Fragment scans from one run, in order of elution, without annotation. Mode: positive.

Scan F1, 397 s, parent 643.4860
s, over 20%: 309.279
m, 5 to 20%: 626.514 625.488 608.526 608.479 522.468 468.406 454.360 384.321 383.319 370.264 369.261 311.273 310.279
w, up to 5%: 626.493 585.382 538.456 494.429 467.408 453.361 453.347 426.329 425.315 384.305 356.298 312.277 311.293 95.084

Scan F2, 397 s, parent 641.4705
s, over 20%: 641.474 309.280
m, 5 to 20%: 624.310 606.496
w, up to 5%: 624.335 151.110

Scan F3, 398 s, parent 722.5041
s, over 20%: 722.506
m, 5 to 20%: 687.553 679.450 581.525 579.546
w, up to 5%: 687.523 687.505 679.498 679.481 581.540 580.513 449.286 317.242 120.971 102.129

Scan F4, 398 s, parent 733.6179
s, over 20%: 733.614 184.073
w, up to 5%: 578.500 185.074 124.999

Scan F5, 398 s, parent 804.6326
s, over 20%: 787.602 615.495 505.349 493.388
m, 5 to 20%: 786.589 769.592 688.493 619.558 605.548 589.475 531.374 531.353 277.216
w, up to 5%: 786.622 674.473 507.371 507.335 491.371 489.350 413.267

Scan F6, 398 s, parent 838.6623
s, over 20%: 821.651 803.627 780.585 761.600 751.552 653.551 603.533 589.483 539.388 505.353 467.369 184.074
m, 5 to 20%: 821.607 803.665 785.607 778.612 761.566 743.571 653.509 617.508 577.523 565.404 565.371 547.380 525.391 495.396 465.358 277.213

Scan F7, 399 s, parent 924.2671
s, over 20%: 924.261 355.066
m, 5 to 20%: 445.117 429.090 371.099 341.013 281.048
w, up to 5%: 906.658 889.282 889.256 889.222 889.203 870.730 870.701 667.207 651.149 577.140 519.149 503.135 503.095 429.067 415.030 341.031 297.087 266.996 221.090 207.036 147.068

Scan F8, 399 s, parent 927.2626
s, over 20%: 927.268 892.211
m, 5 to 20%: 623.483 535.375 517.338 467.390 447.107 429.092 372.105 371.082 357.062 355.063 223.069
w, up to 5%: 908.697 857.708 717.561 605.497 561.466 507.311 481.387 448.125 445.105 374.095 371.115 356.082 342.025 259.203 184.075

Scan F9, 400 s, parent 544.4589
s, over 20%: 544.456 439.375 411.341 383.316 271.190
m, 5 to 20%: 527.405 509.321 439.394 243.159
w, up to 5%: 71.090

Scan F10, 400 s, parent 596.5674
s, over 20%: 596.570
m, 5 to 20%: 520.498 59.063
w, up to 5%: 579.480 579.461 579.355 561.553 561.487 520.521 339.272 337.276 313.267 298.247 264.270 249.185

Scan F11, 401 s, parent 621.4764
s, over 20%: 621.480 565.245 509.176 309.279
m, 5 to 20%: 565.227 556.258 509.195 509.154 453.130 335.179 279.110 223.054
w, up to 5%: 433.140

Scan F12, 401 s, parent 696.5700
s, over 20%: 696.571 661.537 591.490 581.536 423.308 409.332 383.312
m, 5 to 20%: 679.552 661.516 579.533 573.490 407.315 405.299 261.220 243.213
w, up to 5%: 636.495 591.528 580.542 477.387 423.342 397.278 381.296 317.247 279.236 239.246 147.119

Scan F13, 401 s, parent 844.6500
s, over 20%: 844.647 786.597
m, 5 to 20%: 184.073

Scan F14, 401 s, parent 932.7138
s, over 20%: 932.712 897.679 605.476
m, 5 to 20%: 915.684 881.689 659.451 641.438 589.484 293.210
w, up to 5%: 914.682 881.655 879.688 879.654 863.656 811.599 659.480 627.465 625.461 603.477 603.450 601.444 591.505 591.482 587.466 573.485 351.241 313.276 277.213

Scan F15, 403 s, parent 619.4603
s, over 20%: 309.280
m, 5 to 20%: 309.312 183.142

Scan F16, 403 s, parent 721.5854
s, over 20%: 721.588 184.073
m, 5 to 20%: 580.530
w, up to 5%: 704.565 616.506 606.553 579.523 578.521 577.520 483.354 424.311 423.309 186.077 185.076 124.999

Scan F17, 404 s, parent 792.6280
s, over 20%: 651.531
m, 5 to 20%: 775.605 607.553
w, up to 5%: 617.512 606.550 519.364 493.354 479.370

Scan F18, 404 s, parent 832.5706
s, over 20%: 815.619 797.620 773.502 649.522 604.533
m, 5 to 20%: 814.619 774.601 774.570 772.576 745.614 745.571 649.542 559.358 341.310 146.980

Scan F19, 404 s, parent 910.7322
s, over 20%: 910.728
m, 5 to 20%: 857.679 841.694 601.444 547.472
w, up to 5%: 857.706 839.657 823.664 815.634 775.613 761.581 759.585 757.591 747.575 733.545 701.563 605.466 591.509 585.466 563.448 561.468 495.327 481.391 479.364 467.375 313.278 295.239 277.217

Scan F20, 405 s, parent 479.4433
s, over 20%: 479.437 430.383 239.237 207.175 165.092 88.114
m, 5 to 20%: 461.421 443.390 430.365 241.217 189.159 179.184 135.123 123.111 97.098 81.077 57.075 55.059
w, up to 5%: 253.218 225.181 141.130

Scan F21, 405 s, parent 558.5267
s, over 20%: 523.461
m, 5 to 20%: 541.469 341.294 315.281 314.277 313.269 312.261 311.259 287.248 286.245 285.235 284.230 283.226
w, up to 5%: 522.461 521.455 383.315 369.301 340.292 258.214 257.211

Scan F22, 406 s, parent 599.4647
s, over 20%: 522.445 309.279
m, 5 to 20%: 327.244 311.298 175.150 59.070 59.063
w, up to 5%: 590.438

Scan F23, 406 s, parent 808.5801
s, over 20%: 808.581
m, 5 to 20%: 773.625 749.509 625.515 601.517 493.389 491.378
w, up to 5%: 791.639 791.615 790.642 790.605 773.584 755.609 623.503 619.536 618.521 603.532 593.489 535.370 521.460 517.400 517.381 508.367 507.368 495.393 494.399 339.283 184.074

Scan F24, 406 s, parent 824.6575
s, over 20%: 824.652
m, 5 to 20%: 789.617 773.629 617.508 601.518 507.368 493.392 491.367
w, up to 5%: 807.624 771.651 771.606 764.473 755.618 689.540 591.494 575.506 533.387 525.362 523.367 517.386 509.382 505.350 495.402 489.351 479.369 467.377 245.226 184.072

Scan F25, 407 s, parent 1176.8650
s, over 20%: 1176.867
m, 5 to 20%: 638.477 637.479 309.278
w, up to 5%: 1159.803 638.343 621.309 561.452 521.463

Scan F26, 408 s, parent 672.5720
s, over 20%: 672.575 655.552 549.488 383.317 381.300
m, 5 to 20%: 655.476 637.545 637.525 567.487 483.357 411.346 399.302 398.296
w, up to 5%: 587.463 577.528 566.478 521.461 409.328 397.290 385.326 384.312 355.286 254.213 239.240 219.211

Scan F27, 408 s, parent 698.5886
s, over 20%: 698.580 681.565 663.549 575.503 547.466 409.329 407.314 383.314
m, 5 to 20%: 593.501 565.492 411.337 381.302
w, up to 5%: 638.426 463.372 441.228 410.338 384.318 313.278 263.236 239.235 237.218

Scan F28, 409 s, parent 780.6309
s, over 20%: 780.627 763.603 591.495 507.365 467.372
m, 5 to 20%: 493.388 465.354
w, up to 5%: 745.588 639.533 605.539 573.483 509.382 481.350 479.330 463.334 313.278 297.246 279.230 183.133

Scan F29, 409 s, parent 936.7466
s, over 20%: 936.743 867.699
m, 5 to 20%: 901.712 883.698 645.466 627.461 591.499 589.477
w, up to 5%: 885.707 884.710 865.688 849.690 801.627 783.610 773.590 767.621 761.571 759.565 753.601 741.566 629.476 611.465 605.475 587.462 573.486 545.383 507.398 275.198

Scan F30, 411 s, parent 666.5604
s, over 20%: 666.569 621.307 547.469 395.280
m, 5 to 20%: 648.627 519.449 421.299 311.260 102.128 100.115
w, up to 5%: 649.486 649.461 631.475 551.516 509.162 435.335 423.317 369.270 367.249 335.178 309.279 294.176 293.175 267.157 237.217 135.116 102.093 88.113

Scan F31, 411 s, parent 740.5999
s, over 20%: 740.594 705.560 549.487 469.352 467.337
m, 5 to 20%: 599.544 599.510 495.366 449.328 441.313 380.282 379.281 363.277 362.275 213.115
w, up to 5%: 593.521 575.505 573.484 523.403 505.400 495.426 467.395 453.362 439.301 425.330 378.280 361.271 337.266

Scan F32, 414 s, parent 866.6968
s, over 20%: 866.690 831.667 507.366
m, 5 to 20%: 813.629 797.667 789.622 617.519 493.394
w, up to 5%: 831.575 771.569 731.589 689.525 681.598 605.528 601.517 588.466 587.465 575.507 575.436 567.413 566.408 547.396 535.399 533.409 519.431 505.409 493.375 263.237

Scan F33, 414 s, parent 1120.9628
s, over 20%: 582.508 547.468 521.456
m, 5 to 20%: 1120.974 1103.259 1067.792 565.477 556.504 556.485 539.447 337.272 313.271 311.257 285.241
w, up to 5%: 1103.771 1102.684 539.491 309.281 307.258 283.234 263.248

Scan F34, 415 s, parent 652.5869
s, over 20%: 652.583 617.505 339.282 88.113
m, 5 to 20%: 635.523 635.496 535.521 353.271 88.078
w, up to 5%: 501.378 351.335

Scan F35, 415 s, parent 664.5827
s, over 20%: 664.580 604.441 549.491 100.114
m, 5 to 20%: 647.545 647.503 646.611 629.538 629.520 552.323 320.205 319.194 311.292 309.278
w, up to 5%: 646.580 608.390 604.415 604.395 551.295 544.408 496.247 377.266 376.215 375.224 359.241 293.195 293.182 83.088

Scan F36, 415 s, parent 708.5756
s, over 20%: 708.572 519.441 437.326
m, 5 to 20%: 517.425 491.377 465.358 411.312 409.300 88.114
w, up to 5%: 691.538 673.429 663.465 663.433 607.369 593.515 588.465 574.488 493.424 493.377 463.338 411.299 409.323 409.247 337.271 263.235 257.207 135.118 109.103

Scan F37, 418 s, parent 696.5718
s, over 20%: 696.572 591.498 423.311 409.331
m, 5 to 20%: 679.531 614.480 581.543 563.461 397.294 383.314
w, up to 5%: 679.555 575.484 573.481 563.485 549.476 547.474 465.389 451.339 437.359 425.320 397.311 381.308 279.232 123.117

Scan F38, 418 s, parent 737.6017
s, over 20%: 737.598
m, 5 to 20%: 720.565 719.589 702.589 702.565 604.499 579.520 576.442 575.493 464.307 463.333 463.302 450.358 436.353 59.064
w, up to 5%: 720.507 719.605 548.470 509.385 492.308 439.353 261.224 178.998

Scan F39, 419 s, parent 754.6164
s, over 20%: 754.611 719.578 549.485 481.351
m, 5 to 20%: 613.552 509.385 483.365 463.341 455.334 390.310 227.128
w, up to 5%: 752.167 737.587 565.479 491.373 439.349 391.310 389.304 366.267 365.262 364.259 313.267 237.220 171.100 125.098

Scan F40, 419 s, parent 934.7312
s, over 20%: 934.726
m, 5 to 20%: 917.714 899.689 883.693 881.681 643.451 627.458 603.462 591.496 589.479
w, up to 5%: 931.742 900.739 865.688 813.634 813.602 799.607 761.609 661.458 631.478 605.478 575.503 573.486 543.370 313.276 293.211 291.197 277.215 275.201

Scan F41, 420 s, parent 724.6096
s, over 20%: 707.574 689.565 681.480 601.515 573.486 451.302 409.329
m, 5 to 20%: 722.238 671.544 619.519 591.485 583.502 575.499 561.521 549.488 547.474 545.461 519.429 479.335 453.351 453.314 441.232 437.356 435.346 407.318 364.255 361.273 164.008

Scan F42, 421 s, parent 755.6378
s, over 20%: 720.582 614.557 550.486 484.368 482.354 481.349 227.127
m, 5 to 20%: 738.593 613.555 549.489 510.389 509.379 483.366 464.344 463.344 456.339 455.338 228.132
w, up to 5%: 492.385 468.373 440.340 392.310 391.307 390.306 362.292 314.286 171.099

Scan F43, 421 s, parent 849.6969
s, over 20%: 814.667 762.596 184.075
m, 5 to 20%: 831.602 814.603 602.520 578.516 576.501 575.515 550.378 536.433 535.434 532.391
w, up to 5%: 832.658 832.628 832.594 617.511 590.493 575.486 574.478 564.477 558.434 549.487 546.449 536.408 533.437 520.447 518.411

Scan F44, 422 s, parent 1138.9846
s, over 20%: 1138.988 587.461 574.514
w, up to 5%: 575.522 548.535

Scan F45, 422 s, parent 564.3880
s, over 20%: 564.389 415.357
m, 5 to 20%: 151.075
w, up to 5%: 416.368 205.121 191.104 177.089 149.096

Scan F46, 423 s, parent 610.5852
s, over 20%: 575.493
m, 5 to 20%: 593.503 339.280 338.277 337.272 313.265 312.261 311.258
w, up to 5%: 574.489 573.487 336.261 314.277

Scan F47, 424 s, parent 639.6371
s, over 20%: 639.640 622.310 510.182 509.186 88.114
m, 5 to 20%: 622.416 604.515 566.344 566.244 534.519 524.465 336.173 264.267
w, up to 5%: 622.522 552.534 552.513 282.278

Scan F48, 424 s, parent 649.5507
s, over 20%: 632.496 572.471 378.274 354.276 353.270 59.064
m, 5 to 20%: 614.477 572.491 572.445 562.401 380.283 379.289 377.274 377.254 318.243 262.226 261.228 233.220

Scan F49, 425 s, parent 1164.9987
s, over 20%: 1164.999 613.476 574.512

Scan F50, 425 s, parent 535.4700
s, over 20%: 535.471
m, 5 to 20%: 517.514 265.273 264.268
w, up to 5%: 518.426 518.413 505.530 505.508 440.110 419.230 398.050 398.032 363.162 299.258 283.283 282.275 270.274 253.263 252.268 251.250 135.120 121.103 95.085 81.069 71.089 69.075

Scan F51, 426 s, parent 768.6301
s, over 20%: 768.628 453.359
m, 5 to 20%: 751.591 627.533 593.514 575.502 549.485 495.365 477.356 369.229
w, up to 5%: 733.605 733.583 607.491 589.488 579.541 509.395 497.387 481.395 469.357 469.337 467.374 465.392 451.380 439.381 313.270 263.236 241.139 215.128

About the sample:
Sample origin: Homo sapiens
Material: white adipose tissue
Treatment: vehicle control (untreated)
Method: positive ion mode
Title: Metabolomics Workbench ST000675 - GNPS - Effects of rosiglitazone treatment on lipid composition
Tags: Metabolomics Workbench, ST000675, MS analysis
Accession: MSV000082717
